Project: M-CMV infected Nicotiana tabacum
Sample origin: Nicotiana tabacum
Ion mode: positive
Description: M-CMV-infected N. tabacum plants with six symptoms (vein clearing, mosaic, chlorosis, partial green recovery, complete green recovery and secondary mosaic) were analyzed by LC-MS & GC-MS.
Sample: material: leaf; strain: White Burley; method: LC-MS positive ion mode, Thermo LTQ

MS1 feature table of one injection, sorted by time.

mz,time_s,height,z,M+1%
903.9,291,1.3e4,-,-
334.4,291,1.2e4,-,-
665.4,291,1.2e4,-,-
435.4,291,1.1e4,-,-
268.3,291,4.9e4,-,-
273.3,291,2.6e4,-,-
691.5,291,2.0e4,1,55
891.8,291,2.0e4,-,-
859.9,291,1.7e4,-,-
860.9,291,1.6e4,-,-
461.5,291,1.5e4,-,-
341.3,291,1.3e4,-,-
669.0,291,1.2e4,-,-
414.4,291,1.1e4,-,-
950.6,291,1.1e4,-,-
540.5,291,1.1e4,-,-
464.3,292,3.3e4,1,42
469.5,292,2.0e4,-,-
887.1,292,1.2e4,-,-
450.3,293,5.6e4,-,-
455.4,293,4.8e4,-,-
813.7,293,1.3e4,1,56
477.4,293,1.1e4,-,-
363.4,293,5.4e4,1,28
250.3,293,5.4e4,-,-
305.3,293,5.2e4,-,-
541.2,293,3.1e4,-,-
560.3,293,2.2e4,1,41
579.2,293,2.0e4,1,36
338.2,293,1.9e4,-,-
440.4,293,1.3e4,-,-
441.3,293,1.3e4,-,-
538.3,293,1.1e4,-,-
618.6,294,1.7e4,1,42
331.3,294,5.1e4,-,-
353.4,294,3.9e4,-,-
731.5,294,2.6e4,-,-
726.2,294,2.1e4,-,-
315.4,294,1.3e4,-,-
581.5,294,1.6e4,-,-
296.2,294,1.4e4,-,-
263.2,294,1.3e4,-,-
501.5,294,1.1e4,-,-
319.3,295,2.9e4,-,-
734.1,295,2.3e4,-,-
585.4,295,2.2e4,1,52
332.5,295,2.0e4,-,-
741.8,295,1.6e4,-,-
884.1,295,1.3e4,-,-
322.3,295,2.9e4,-,-
881.2,295,1.5e4,-,-
223.1,296,3.8e4,-,-
286.4,296,3.7e4,-,-
542.2,296,3.2e4,-,-
523.3,296,1.3e4,-,-
667.7,296,1.3e4,-,-
553.3,296,1.6e4,-,-
762.3,297,4.9e4,-,-
127.1,297,2.3e4,-,-
402.3,297,1.8e4,-,-
728.4,297,1.7e4,-,-
536.3,297,1.6e4,-,-
141.1,297,1.4e4,-,-
757.8,297,1.0e4,-,-
403.5,297,4.6e4,-,-
313.3,297,4.2e4,-,-
529.6,297,4.1e4,-,-
682.3,297,2.5e4,-,-
727.5,297,1.6e4,-,-
380.4,297,1.3e4,-,-
910.2,297,1.2e4,-,-
714.6,297,1.1e4,1,66
537.3,297,1.1e4,-,-
420.3,297,1.1e4,-,-
683.0,297,5.8e4,1,40
295.3,297,4.3e4,-,-
778.8,297,4.1e4,-,-
375.4,297,3.6e4,-,-
602.4,297,3.5e4,1,31
867.8,297,2.9e4,-,-
705.3,297,2.8e4,1,46
451.3,297,2.6e4,1,38
455.4,297,2.5e4,-,-
417.2,297,1.6e4,-,-
717.7,297,1.6e4,-,-
774.5,297,1.5e4,-,-
760.6,297,1.5e4,-,-
416.2,297,1.4e4,-,-
906.0,297,1.4e4,-,-
642.6,297,1.3e4,-,-
439.4,297,1.2e4,-,-
446.2,297,1.1e4,-,-
386.3,297,1.1e4,-,-
771.6,297,1.1e4,-,-
577.7,297,1.1e4,-,-
724.8,297,1.0e4,-,-
321.3,298,4.7e4,-,-
600.6,298,4.6e4,1,62
563.2,298,3.7e4,-,-
588.3,298,3.6e4,1,55
373.3,298,3.5e4,-,-
731.1,298,3.4e4,1,40
247.3,298,3.4e4,-,-
450.3,298,3.3e4,-,-
761.7,298,3.2e4,-,-
691.4,298,3.1e4,1,34
564.3,298,2.8e4,-,-
343.4,298,2.7e4,-,-
359.3,298,2.5e4,-,-
607.5,298,2.4e4,1,57
686.5,298,2.4e4,-,-
598.9,298,2.1e4,-,-
461.2,298,1.9e4,-,-
524.3,298,1.8e4,-,-
555.5,298,1.7e4,-,-
616.5,298,1.6e4,-,-
212.4,298,1.4e4,-,-
722.6,298,1.4e4,-,-
594.5,298,1.4e4,-,-
177.2,298,1.3e4,-,-
685.4,298,1.3e4,-,-
454.8,298,1.3e4,-,-
462.2,298,1.3e4,-,-
179.2,298,1.3e4,-,-
724.2,298,1.2e4,-,-
522.4,298,1.1e4,-,-
734.5,298,6.3e4,1,66
599.6,298,6.3e4,-,-
368.2,298,5.6e4,1,30
351.3,298,3.6e4,-,-
275.3,298,2.6e4,-,-
367.5,298,2.1e4,-,-
308.3,298,1.2e4,-,-
401.3,298,1.1e4,-,-
919.8,299,4.4e4,1,62
547.5,299,2.4e4,-,-
879.5,299,2.2e4,-,-
523.7,299,1.9e4,-,-
645.6,299,1.7e4,-,-
460.2,299,1.6e4,-,-
530.6,299,1.6e4,-,-
758.7,299,1.4e4,-,-
640.6,299,1.2e4,-,-
797.8,299,1.2e4,-,-
711.6,299,1.1e4,-,-
593.5,299,3.3e4,-,-
617.6,299,3.3e4,-,-
332.3,299,2.3e4,-,-
443.4,299,1.6e4,-,-
876.8,299,1.5e4,-,-
248.3,299,1.4e4,-,-
242.3,299,1.4e4,-,-
654.4,299,1.3e4,-,-
619.7,299,1.1e4,-,-
605.6,299,1.1e4,-,-
857.9,299,2.3e4,1,70
917.7,299,1.2e4,-,-
636.2,299,1.1e4,-,-
659.5,299,1.1e4,-,-
298.4,300,4.2e4,-,-
299.4,300,3.3e4,-,-
569.6,300,3.2e4,1,48
881.5,300,3.2e4,-,-
501.5,300,2.8e4,-,-
885.6,300,2.5e4,1,36
880.1,300,1.9e4,-,-
565.4,300,1.7e4,-,-
623.6,300,1.3e4,-,-
883.4,300,1.1e4,-,-
999.7,300,3.1e4,-,-
235.1,300,3.1e4,-,-
365.4,300,2.7e4,-,-
612.3,300,2.3e4,-,-
525.5,300,2.0e4,-,-
506.8,300,2.0e4,-,-
615.6,300,1.8e4,-,-
232.1,300,1.7e4,-,-
803.6,300,1.5e4,-,-
987.8,300,1.5e4,-,-
101.1,300,1.2e4,-,-
485.5,300,1.2e4,-,-
561.4,300,1.2e4,-,-
873.4,300,1.1e4,-,-
193.2,300,1.0e4,-,-
628.5,300,1.0e4,-,-
895.6,301,2.3e4,1,60
854.2,301,2.3e4,-,-
173.1,301,2.0e4,-,-
795.8,301,1.3e4,-,-
651.5,301,1.2e4,-,-
345.4,301,5.8e4,-,-
360.7,301,5.7e4,-,-
994.5,301,2.3e4,-,-
388.3,301,2.2e4,-,-
364.4,301,1.9e4,-,-
796.8,301,1.7e4,-,-
461.5,301,1.7e4,-,-
675.6,301,1.6e4,1,66
520.3,301,1.3e4,-,-
791.5,301,1.3e4,-,-
